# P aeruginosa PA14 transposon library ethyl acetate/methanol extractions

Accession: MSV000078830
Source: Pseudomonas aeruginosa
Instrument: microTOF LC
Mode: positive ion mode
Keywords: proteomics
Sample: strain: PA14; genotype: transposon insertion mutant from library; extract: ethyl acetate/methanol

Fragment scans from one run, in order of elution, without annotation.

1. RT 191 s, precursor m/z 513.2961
70.064 8
120.081 18
126.056 8
171.150 25
195.114 14
209.092 9
217.134 35
245.119 100
246.123 11
342.183 34
358.212 9
427.271 17
455.264 30
472.293 13

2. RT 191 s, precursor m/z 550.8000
70.063 9
136.075 21
155.083 19
183.150 24
213.090 21
217.134 24
230.116 100
235.145 23
245.131 11
252.136 14
263.140 18
337.222 47
365.217 19
399.202 11

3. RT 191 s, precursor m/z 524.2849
70.066 24
171.151 100
199.149 54
215.143 20
217.136 51
229.153 54
245.122 18
376.682 65
377.178 33
379.192 19
383.209 20
425.211 44
426.195 19
480.265 26

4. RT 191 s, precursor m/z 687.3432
157.098 5
167.083 6
185.092 7
189.089 9
212.104 23
217.083 21
223.159 8
229.156 100
230.157 12
251.152 7
288.118 9
309.148 6
440.248 11
534.220 10

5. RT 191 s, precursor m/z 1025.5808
199.144 18
245.117 35
342.181 35
373.172 20
427.274 15
455.263 52
472.287 21
486.268 18
583.323 83
584.324 22
781.466 61
782.457 20
827.428 100
828.434 35

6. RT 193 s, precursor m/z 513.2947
70.065 15
120.082 23
126.054 11
167.121 10
171.150 34
195.115 23
217.134 42
245.119 100
342.184 26
343.183 8
358.212 12
427.270 14
455.263 25
472.293 10

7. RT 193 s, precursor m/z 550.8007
136.077 16
155.081 22
183.148 26
213.087 27
217.135 35
230.115 100
235.144 18
245.129 17
252.137 20
263.138 13
337.225 43
338.228 14
365.217 31
399.201 19

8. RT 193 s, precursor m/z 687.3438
70.061 7
167.082 9
171.075 16
189.088 7
212.102 21
217.086 18
229.155 100
230.158 11
235.104 8
288.124 13
309.152 13
419.193 8
440.253 7
534.217 10

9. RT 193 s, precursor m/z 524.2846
72.081 20
155.079 21
169.130 26
171.147 44
199.142 23
229.153 100
235.117 22
245.142 21
327.686 22
376.695 21
383.203 21
410.251 25
480.263 23
506.307 20

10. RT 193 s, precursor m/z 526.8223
70.066 11
127.084 10
143.115 12
155.082 13
171.148 27
177.120 10
183.151 10
197.120 12
217.137 10
229.156 100
230.159 12
245.138 13
313.701 21
327.690 9

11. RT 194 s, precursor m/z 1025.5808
245.122 60
342.184 68
343.184 22
358.204 29
373.174 42
455.261 51
456.271 26
472.300 25
583.324 94
584.327 56
682.381 26
781.460 76
827.431 100
828.432 62

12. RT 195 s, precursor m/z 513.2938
70.064 38
120.081 37
126.056 28
169.135 32
171.150 83
183.114 33
195.116 31
217.135 81
227.108 27
245.120 100
342.181 50
343.180 53
375.234 28
455.267 41

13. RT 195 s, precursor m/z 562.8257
120.082 25
167.113 30
171.151 42
199.112 47
217.131 100
227.102 75
229.122 32
245.126 64
263.141 35
342.183 71
344.183 33
427.273 25
455.268 61
472.297 46

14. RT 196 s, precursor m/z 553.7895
136.077 56
155.082 30
183.150 46
213.088 45
217.134 21
229.155 41
230.118 100
231.111 30
235.145 37
252.136 36
263.138 19
337.223 56
365.216 19
399.203 22

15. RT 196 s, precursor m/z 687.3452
66.931 15
120.079 32
212.095 19
217.084 17
223.149 18
227.106 30
229.151 100
231.115 20
244.132 30
265.127 15
312.190 22
360.187 16
440.251 40
457.188 22

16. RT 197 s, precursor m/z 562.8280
120.083 36
171.149 68
199.112 47
217.136 80
227.105 58
229.126 38
245.126 100
342.180 59
344.180 36
358.209 27
427.271 36
455.266 44
456.270 25
472.290 69

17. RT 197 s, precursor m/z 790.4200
127.089 9
136.077 13
155.079 10
217.131 12
229.155 78
233.129 27
245.128 14
261.126 16
286.177 28
383.230 100
384.234 12
408.191 11
530.294 13
790.418 18

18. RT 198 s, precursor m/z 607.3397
70.065 16
129.104 18
136.076 22
155.082 24
183.152 23
213.163 39
217.135 25
219.141 17
229.154 51
230.114 100
326.204 19
330.196 19
337.220 34
365.210 21

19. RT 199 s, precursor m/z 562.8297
120.081 37
171.151 100
195.114 45
199.114 65
217.135 88
227.104 58
229.119 44
245.128 71
342.181 84
343.185 35
344.182 51
427.269 36
455.264 85
472.292 63

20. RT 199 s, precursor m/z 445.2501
72.080 10
136.076 90
155.084 28
183.146 12
213.086 9
217.135 45
218.135 12
229.157 100
235.145 36
245.133 44
261.119 11
263.137 18
286.176 28
399.204 14

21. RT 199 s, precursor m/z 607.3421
133.058 13
136.076 17
155.086 19
183.151 24
185.164 18
213.088 26
213.161 19
217.134 26
230.112 100
245.130 18
252.135 15
261.126 19
337.226 31
365.219 31

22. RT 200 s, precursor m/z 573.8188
70.065 21
171.150 81
199.145 24
217.133 18
376.682 26
395.151 18
425.208 23
425.711 13
426.219 79
426.720 26
474.746 100
475.245 14
475.745 13
526.263 15

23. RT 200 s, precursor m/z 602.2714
70.062 19
116.071 18
167.081 21
183.147 12
217.134 100
218.137 14
229.159 10
243.083 8
245.128 49
246.131 9
257.095 16
263.136 11
340.132 32
360.190 7

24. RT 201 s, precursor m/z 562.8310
120.081 41
171.150 97
195.113 41
199.114 61
217.134 84
227.103 64
229.119 49
245.127 89
292.166 39
342.182 100
344.182 66
427.267 40
455.263 96
472.289 50

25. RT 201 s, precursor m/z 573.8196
72.081 13
171.149 100
199.140 26
217.134 22
342.176 14
343.194 12
344.175 13
425.211 15
426.215 54
426.718 39
474.742 69
475.250 32
480.258 11
508.235 21

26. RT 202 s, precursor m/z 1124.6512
342.184 22
344.184 25
427.269 14
454.234 12
455.259 39
456.269 16
472.246 23
486.268 12
583.325 100
584.328 37
781.462 37
782.464 23
926.499 46
927.502 24

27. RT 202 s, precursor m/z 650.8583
155.081 13
173.129 22
183.152 18
201.126 38
213.090 18
217.131 12
230.115 100
231.116 13
240.171 9
245.127 10
300.191 24
337.225 21
342.180 11
365.218 21

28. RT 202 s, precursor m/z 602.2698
70.065 16
116.067 18
167.080 24
215.141 19
217.134 100
245.126 76
263.140 41
273.159 14
313.155 16
326.205 16
329.180 15
340.129 40
341.138 20
360.186 23

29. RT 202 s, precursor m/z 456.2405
120.079 19
121.049 14
136.076 100
169.104 13
211.174 14
219.158 13
227.108 15
229.153 15
235.151 13
291.143 13
393.199 13
405.205 15
406.190 12
439.194 14

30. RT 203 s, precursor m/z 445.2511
70.065 36
127.087 17
136.076 100
155.080 34
183.148 14
217.135 89
218.138 19
229.155 100
230.155 13
235.142 43
245.130 38
286.175 33
383.225 21
399.202 18
